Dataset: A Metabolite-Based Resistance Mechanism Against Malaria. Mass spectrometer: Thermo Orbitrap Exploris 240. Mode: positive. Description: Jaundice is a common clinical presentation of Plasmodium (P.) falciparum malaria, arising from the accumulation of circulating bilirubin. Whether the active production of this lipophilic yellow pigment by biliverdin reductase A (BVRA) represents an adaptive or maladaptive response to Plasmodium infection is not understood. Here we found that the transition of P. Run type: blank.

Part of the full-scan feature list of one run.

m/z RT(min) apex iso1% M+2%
326.7343 8.42 3.8e4 - -
386.6897 8.42 3.3e4 - -
308.8033 8.42 3.2e4 - -
256.8202 8.42 3.1e4 - -
324.7375 8.42 2.4e4 - -
271.7710 8.42 2.3e4 - -
443.6493 8.42 2.2e4 - -
444.6481 8.42 2.1e4 - -
312.7974 8.42 2.1e4 - -
138.9061 8.42 2.0e4 - -
389.2502 8.42 1.9e4 - -
254.8232 8.42 1.8e4 - -
388.6865 8.42 1.8e4 - -
140.9031 8.42 1.6e4 - -
307.8055 8.42 1.5e4 - -
251.8435 8.42 1.2e4 - -
245.1354 8.42 1.2e4 - -
178.9490 8.42 1.2e4 - -
82.9446 8.43 1.1e5 - -
273.1381 8.43 7.0e4 28 -
196.8646 8.43 4.1e4 - -
198.8617 8.43 3.6e4 - -
259.1225 8.43 3.1e4 - -
275.1097 8.43 2.9e4 - -
394.3417 8.43 2.5e4 - -
503.6050 8.43 1.6e4 - -
446.6445 8.43 1.6e4 - -
262.0732 8.43 1.5e4 - -
330.7527 8.43 1.5e4 - -
382.6961 8.43 1.4e4 - -
210.1344 8.43 1.3e4 - -
459.6233 8.43 1.1e4 - -
345.1878 8.43 1.1e4 - -
314.7787 8.45 4.5e4 - -
316.7757 8.45 2.9e4 - -
312.7817 8.45 2.3e4 - -
317.1928 8.45 1.2e4 - -
206.8935 8.46 5.3e4 - -
208.8905 8.46 2.8e4 - -
222.8674 8.46 1.7e4 - -
202.9151 8.46 1.5e4 - -
153.1383 8.46 1.2e4 - -
158.9636 8.48 8.7e4 - -
342.8680 8.48 5.7e4 - -
296.8653 8.48 4.3e4 - -
400.8263 8.48 2.8e4 - -
287.8343 8.48 2.7e4 - -
402.8235 8.48 2.6e4 - -
470.8108 8.48 2.6e4 - -
274.8807 8.48 2.2e4 - -
443.3331 8.48 2.0e4 - -
369.2967 8.48 1.6e4 - -
289.8315 8.48 1.5e4 - -
101.1071 8.48 1.5e4 - -
399.3072 8.48 1.3e4 - -
358.8420 8.48 1.2e4 - -
242.8470 8.48 1.0e4 - -
218.9193 8.50 1.2e5 - -
209.1699 8.50 8.5e4 - -
215.1249 8.50 7.5e4 - -
284.9095 8.50 6.4e4 - -
273.1667 8.50 6.1e4 - -
410.8553 8.50 5.8e4 - -
299.1822 8.50 5.7e4 - -
297.8632 8.50 5.6e4 - -
139.0475 8.50 5.1e4 - -
232.8962 8.50 5.0e4 - -
352.2452 8.50 4.8e4 - -
331.2085 8.50 4.8e4 - -
305.1563 8.50 4.6e4 - -
433.8376 8.50 4.2e4 - -
344.8651 8.50 3.2e4 - -
195.1100 8.50 3.1e4 - -
341.2656 8.50 3.1e4 - -
364.8526 8.50 3.0e4 - -
73.0759 8.50 3.0e4 - -
412.8524 8.50 2.9e4 - -
425.2865 8.50 2.9e4 - -
298.8614 8.50 2.4e4 - -
368.8708 8.50 2.3e4 - -
299.8602 8.50 2.2e4 - -
105.0420 8.50 2.0e4 - -
309.0622 8.50 1.9e4 - -
355.8217 8.50 1.9e4 - -
286.9067 8.50 1.8e4 - -
423.8090 8.50 1.6e4 - -
129.1383 8.50 1.4e4 - -
243.9413 8.50 1.4e4 - -
568.8142 8.50 1.4e4 - -
349.1825 8.50 1.3e4 - -
201.0729 8.50 1.2e4 - -
245.0991 8.50 1.2e4 - -
300.8834 8.50 1.1e4 - -
164.9201 8.50 1.1e4 - -
156.1128 8.50 1.0e4 - -
148.9348 8.50 1.0e4 - -
420.8841 8.51 1.0e5 - -
203.2226 8.51 9.9e4 - -
146.1649 8.51 9.3e4 - -
498.9003 8.51 8.4e4 - -
488.8714 8.51 6.7e4 - -
250.1772 8.51 5.7e4 - -
566.8875 8.51 4.8e4 - -
556.8585 8.51 4.8e4 - -
442.8686 8.51 4.4e4 - -
182.0896 8.51 4.3e4 - -
354.8939 8.51 4.3e4 - -
478.8426 8.51 4.0e4 - -
422.8811 8.51 3.6e4 - -
365.8504 8.51 3.5e4 - -
624.8460 8.51 3.3e4 - -
432.8399 8.51 2.7e4 - -
546.8300 8.51 2.7e4 - -
501.8250 8.51 2.7e4 - -
201.1093 8.51 2.3e4 - -
355.2811 8.51 2.2e4 - -
569.8121 8.51 2.2e4 - -
480.8394 8.51 2.1e4 - -
187.0937 8.51 2.1e4 - -
288.9215 8.51 2.1e4 - -
490.8682 8.51 2.1e4 - -
500.8272 8.51 2.0e4 - -
502.8235 8.51 1.8e4 - -
231.1198 8.51 1.8e4 - -
548.8270 8.51 1.8e4 - -
167.0796 8.51 1.8e4 - -
315.1771 8.51 1.7e4 - -
215.0885 8.51 1.7e4 - -
247.1082 8.51 1.6e4 - -
343.2084 8.51 1.6e4 - -
444.8637 8.51 1.5e4 - -
491.7964 8.51 1.3e4 - -
385.2917 8.51 1.3e4 - -
184.1441 8.51 1.2e4 - -
424.8075 8.51 1.1e4 - -
73.0840 8.51 1.0e4 - -
249.1093 8.51 1.0e4 - -
242.9249 8.53 1.0e5 - -
306.8942 8.53 9.5e4 - -
375.8792 8.53 8.4e4 - -
443.8664 8.53 6.2e4 - -
374.8814 8.53 6.0e4 - -
378.8995 8.53 4.1e4 - -
511.8537 8.53 3.9e4 - -
349.8913 8.53 3.3e4 - -
446.8869 8.53 3.1e4 - -
579.8410 8.53 3.0e4 - -
417.8787 8.53 2.9e4 - -
393.2968 8.53 2.8e4 - -
510.8560 8.53 2.8e4 - -
160.1805 8.53 2.3e4 - -
436.8584 8.53 2.1e4 - -
434.8359 8.53 2.0e4 - -
514.8741 8.53 1.8e4 - -
234.8933 8.53 1.8e4 - -
366.8484 8.53 1.7e4 - -
578.8432 8.53 1.6e4 - -
140.0679 8.53 1.6e4 - -
184.8885 8.53 1.5e4 - -
252.8758 8.53 1.5e4 - -
367.8475 8.53 1.4e4 - -
320.8632 8.53 1.3e4 - -
259.1511 8.53 1.2e4 - -
157.1696 8.53 1.1e4 - -
179.0634 8.53 1.1e4 - -
106.9503 8.53 1.1e4 - -
356.9086 8.53 9.7e3 - -
212.9439 8.54 4.9e4 - -
238.9068 8.54 4.4e4 - -
308.8897 8.54 4.3e4 - -
189.0520 8.54 3.3e4 - -
162.9067 8.54 2.7e4 - -
240.9023 8.54 2.7e4 - -
310.9122 8.54 2.6e4 - -
376.8767 8.54 2.1e4 - -
220.9341 8.54 1.8e4 - -
60.0555 8.54 1.2e4 - -
363.3097 8.54 1.1e4 - -
524.8075 8.54 1.0e4 - -
210.0886 8.56 2.2e4 - -
455.8224 8.56 1.6e4 - -
456.8199 8.56 1.5e4 - -
391.8532 8.57 1.6e4 - -
321.1304 8.57 1.4e4 - -
459.8405 8.57 1.2e4 - -
84.0635 8.59 1.1e4 - -
365.3448 8.59 1.1e4 - -
185.1281 8.60 1.2e4 - -
354.2480 8.62 1.3e4 - -
324.8824 8.62 9.9e3 - -
323.8659 8.63 3.1e4 - -
192.9758 8.63 2.9e4 - -
173.1362 8.63 1.1e4 - -
226.1797 8.63 9.5e3 - -
119.1176 8.65 1.7e4 - -
350.8454 8.65 1.2e4 - -
382.2792 8.65 1.2e4 - -
377.2284 8.65 1.1e4 - -
245.1136 8.65 9.7e3 - -
192.1590 8.66 1.4e4 - -
